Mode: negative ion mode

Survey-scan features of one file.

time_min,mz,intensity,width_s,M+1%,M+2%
19.25,190.927,1.8e1,4,-,-
19.26,307.851,8.2e0,3,-,-
19.27,105.937,9.1e0,3,-,-
19.29,145.930,7.1e0,4,-,-
19.30,570.718,2.0e0,4,-,-
19.31,134.867,5.1e0,3,-,-
19.32,150.908,4.1e0,3,-,-
19.33,262.864,1.4e1,5,-,-
19.33,180.845,4.1e0,3,-,-
19.34,178.981,1.7e1,3,-,-
19.36,146.900,6.8e0,3,-,-
19.37,180.896,6.1e0,5,-,-
19.37,235.923,4.1e0,3,-,-
19.37,611.111,2.0e0,4,-,-
19.37,206.972,2.7e1,8,-,-
19.38,103.922,1.3e1,6,-,-
19.39,103.917,1.1e1,4,-,-
19.39,129.929,3.0e0,3,-,-
19.40,183.016,1.7e1,5,-,-
19.42,118.992,8.1e0,4,-,-
19.42,140.886,3.0e0,6,-,-
19.43,146.895,4.7e0,5,-,-
19.44,467.766,5.1e0,4,-,-
